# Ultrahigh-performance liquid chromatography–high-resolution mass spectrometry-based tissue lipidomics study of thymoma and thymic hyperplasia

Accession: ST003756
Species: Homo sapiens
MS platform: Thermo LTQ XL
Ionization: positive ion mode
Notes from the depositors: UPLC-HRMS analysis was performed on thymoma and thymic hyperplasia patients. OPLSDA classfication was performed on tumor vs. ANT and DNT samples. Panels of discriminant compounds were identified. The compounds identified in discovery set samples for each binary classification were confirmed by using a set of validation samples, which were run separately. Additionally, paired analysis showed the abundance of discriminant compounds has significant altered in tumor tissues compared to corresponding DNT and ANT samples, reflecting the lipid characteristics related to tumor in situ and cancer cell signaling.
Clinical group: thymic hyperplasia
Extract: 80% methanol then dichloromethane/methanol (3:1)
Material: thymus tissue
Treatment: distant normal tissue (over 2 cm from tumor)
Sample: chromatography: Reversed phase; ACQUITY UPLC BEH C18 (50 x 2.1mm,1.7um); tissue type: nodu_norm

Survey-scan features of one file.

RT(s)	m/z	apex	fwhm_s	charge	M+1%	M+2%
1000	211.691	6.5e3	8	-	-	-
1001	196.872	3.9e4	5	-	-	-
1001	770.712	1.2e4	12	-	-	-
1001	916.792	7.8e3	10	-	-	-
1001	942.807	7.3e3	8	-	-	-
1001	881.752	6.7e3	10	-	-	-
1002	103.092	7.5e4	8	-	-	-
1002	903.736	5.1e4	9	1	59	10
1002	849.756	3.9e4	8	-	-	-
1002	893.696	3.2e4	9	1	48	-
1002	283.741	3.2e4	7	-	-	-
1002	823.741	2.4e4	5	-	-	-
1002	198.759	2.0e4	5	-	-	-
1002	224.699	2.0e4	6	-	-	-
1002	218.446	1.6e4	6	-	-	-
1002	429.187	1.4e4	5	-	-	-
1002	198.757	1.4e4	5	-	-	-
1002	855.743	1.4e4	7	-	-	-
1002	224.949	1.3e4	7	-	-	-
1002	920.713	1.3e4	8	1	57	-
1002	965.667	1.2e4	6	-	-	-
1002	265.195	1.2e4	11	-	-	-
1002	872.494	1.1e4	4	2	140	-
1002	225.202	1.1e4	7	-	-	-
1002	385.349	9.5e3	14	-	-	-
1002	924.773	9.4e3	10	-	-	-
1002	196.793	7.7e3	9	-	-	-
1002	196.954	7.1e3	8	-	-	-
1002	873.123	6.6e3	4	2	165	-
1003	873.734	7.8e4	6	1	32	-
1003	876.776	4.9e4	7	-	-	-
1003	218.195	2.9e4	7	2	23	-
1003	273.493	2.0e4	6	-	-	-
1003	795.041	1.3e4	8	-	-	-
1003	956.859	1.1e4	9	1	78	-
1003	846.686	1.1e4	6	-	-	-
1003	618.029	1.0e4	5	-	-	-
1003	899.889	9.3e3	6	1	80	-
1003	914.793	7.7e3	7	-	-	-
1003	873.090	7.6e3	6	-	-	-
1003	939.812	7.3e3	9	-	-	-
1003	241.419	6.8e3	6	-	-	-
1004	872.697	5.3e4	7	1	52	25
1004	196.874	3.2e4	6	-	-	-
1004	872.825	2.9e4	9	1	60	-
1004	198.761	1.7e4	11	-	-	-
1004	910.780	1.3e4	8	1	53	-
1004	898.637	1.1e4	6	-	-	-
1004	821.766	8.1e3	12	-	-	-
1004	882.759	7.3e3	5	-	-	-
1004	198.752	6.8e3	9	-	-	-
1004	917.794	6.3e3	7	-	-	-
1005	100.313	2.4e4	8	-	-	-
1005	919.710	1.8e4	11	-	-	-
1005	198.763	1.6e4	6	-	-	-
1005	926.852	1.6e4	9	1	64	-
1005	926.773	1.5e4	9	1	61	-
1005	900.883	1.4e4	6	-	-	-
1005	926.866	1.1e4	9	-	-	-
1005	856.744	1.0e4	7	-	-	-
1005	872.992	8.0e3	7	-	-	-
1005	212.149	7.2e3	11	-	-	-
1005	231.116	6.9e3	18	-	-	-
1006	784.727	1.1e4	13	1	27	-
1006	223.148	6.1e3	13	-	-	-
1010	121.120	7.2e3	5	-	-	-
1010	378.999	6.7e3	12	-	-	-
1011	978.844	5.1e4	7	1	70	29
1011	865.722	7.7e3	7	1	50	-
1012	102.757	4.5e4	10	-	-	-
1012	912.797	3.0e4	7	1	47	-
1012	102.869	2.6e4	7	-	-	-
1012	105.872	1.2e4	6	-	-	-
1012	940.828	1.2e4	9	1	58	-
1012	104.114	9.8e3	9	-	-	-
1012	708.508	8.0e3	14	1	42	-
1012	929.752	7.6e3	8	1	89	30
1012	891.737	7.1e3	5	1	56	-
1012	516.423	7.0e3	7	-	-	-
1012	143.154	6.3e3	10	-	-	-
1012	158.963	6.3e3	10	-	-	-
1013	324.216	6.3e4	11	1	12	-
1013	116.143	5.7e4	10	1	5	-
1013	436.340	4.9e4	9	-	-	-
1013	813.693	7.7e3	7	-	-	-
1013	110.059	6.3e3	11	-	-	-
1014	826.775	9.6e3	8	-	-	-
1017	928.783	9.2e3	5	-	-	-
1018	901.836	5.6e4	7	1	65	-
1018	103.316	5.0e4	11	-	-	-
1018	957.863	1.7e4	7	-	-	-
1018	901.919	1.4e4	6	1	74	-
1018	198.766	7.9e3	7	-	-	-
1018	198.752	7.3e3	9	-	-	-
1018	918.807	7.1e3	8	-	-	-
1018	869.698	6.5e3	14	1	84	-
1019	875.840	6.6e4	5	1	22	-
1019	218.699	4.1e4	6	2	24	-
1019	283.741	3.2e4	8	-	-	-
1019	198.758	2.8e4	9	-	-	-
1019	225.203	2.0e4	8	-	-	-
1019	852.774	1.3e4	7	-	-	-
1019	218.824	1.2e4	5	-	-	-
1019	874.475	1.2e4	6	-	-	-
1019	883.774	1.0e4	10	1	84	-
1019	877.278	8.8e3	4	-	-	-
1019	875.087	8.7e3	6	-	-	-
1019	959.880	8.3e3	9	-	-	-
1019	874.488	7.3e3	6	-	-	-
1019	902.697	7.2e3	7	-	-	-
1019	190.761	7.0e3	4	-	-	-
1019	876.159	6.9e3	4	-	-	-
1019	460.267	6.0e3	18	-	-	-
1020	196.871	4.1e4	7	-	-	-
1020	100.537	3.0e4	8	-	-	-
1020	895.711	2.7e4	10	1	76	-
1020	875.887	2.4e4	7	-	-	-
1020	874.533	2.2e4	4	3	211	-
1020	218.949	2.0e4	6	-	-	-
1020	875.032	1.9e4	5	2	81	-
1020	429.210	1.7e4	6	-	-	-
1020	921.725	1.5e4	11	1	75	-
1020	874.550	1.5e4	5	3	255	-
1020	915.806	1.4e4	6	-	-	-
1020	225.453	1.3e4	7	-	-	-
1020	875.069	1.2e4	6	2	94	-
1020	875.167	1.2e4	6	2	160	-
1020	212.195	1.1e4	7	-	-	-
1020	225.705	1.1e4	9	-	-	-
1020	241.432	1.0e4	6	-	-	-
1020	198.764	9.3e3	11	-	-	-
1020	196.952	8.3e3	8	-	-	-
1020	874.407	7.9e3	5	-	-	-
1020	875.493	7.2e3	6	-	-	-
1020	304.299	7.0e3	9	-	-	-
1020	198.749	7.0e3	7	-	-	-
1021	874.709	5.8e4	6	1	60	28
1021	902.855	5.4e4	6	1	40	60
1021	196.873	4.2e4	6	-	-	-
1021	905.751	3.4e4	12	1	78	26
1021	900.721	2.9e4	7	1	73	51
1021	273.493	2.5e4	6	-	-	-
1021	825.760	2.2e4	6	-	-	-
1021	795.028	2.0e4	7	-	-	-
1021	900.901	1.7e4	6	-	-	-
1021	875.627	1.6e4	5	-	-	-
1021	900.919	1.6e4	6	-	-	-
1021	856.774	1.5e4	4	1	61	-
1021	875.909	1.5e4	8	-	-	-
1021	848.697	1.3e4	7	-	-	-
1021	198.755	1.1e4	5	-	-	-
1021	196.792	9.3e3	8	-	-	-
1021	839.735	8.5e3	5	-	-	-
1021	196.954	8.3e3	6	-	-	-
1021	524.647	7.5e3	4	-	-	-
1021	944.824	7.2e3	10	-	-	-
1022	879.737	7.5e4	9	1	67	21
1022	198.760	1.9e4	7	-	-	-
1022	879.808	1.5e4	11	-	-	-
1022	857.757	1.3e4	5	-	-	-
1022	601.482	1.1e4	8	-	-	-
1022	601.470	9.5e3	9	-	-	-
1022	958.878	9.5e3	9	-	-	-
1022	487.038	6.4e3	5	-	-	-
1022	768.706	6.2e3	8	-	-	-
1023	853.723	2.3e4	14	1	62	-
1023	897.771	6.2e3	11	-	-	-
1024	978.843	8.1e3	8	1	79	-
1024	302.304	6.6e3	11	-	-	-
1025	103.092	6.8e3	6	-	-	-
1026	102.981	2.1e4	8	-	-	-
1026	840.791	9.5e3	9	1	25	-
1026	870.752	7.2e3	22	-	-	-
1026	931.768	6.2e3	4	-	-	-
1027	980.859	2.2e4	8	1	68	29
1027	942.844	2.0e4	8	1	63	-
1028	914.813	3.7e4	8	1	67	-
1028	136.061	6.6e3	8	-	-	-
1029	867.738	6.8e3	7	1	67	-
1029	101.871	6.6e3	4	-	-	-
1030	324.216	6.7e4	10	-	-	-
1030	436.340	4.7e4	11	-	-	-
1031	829.723	1.4e4	6	1	56	-
1031	880.832	9.4e3	5	-	-	-
1033	908.839	7.4e3	4	-	-	-
1034	897.727	2.0e4	10	1	72	25
1034	959.878	9.0e3	9	-	-	-
1035	881.753	6.3e4	9	1	52	-
1035	877.777	5.4e4	7	1	45	-
1035	904.870	2.8e4	5	1	30	-
1035	283.741	2.2e4	6	-	-	-
1035	219.203	2.1e4	6	2	22	-
1035	903.770	2.0e4	7	1	71	-
1035	877.701	1.5e4	5	-	-	-
1035	225.707	1.3e4	6	-	-	-
1035	219.454	1.2e4	6	-	-	-
1035	881.824	9.9e3	9	-	-	-
1035	960.892	8.9e3	6	-	-	-
1035	226.209	7.6e3	7	-	-	-
1035	877.973	7.6e3	6	-	-	-
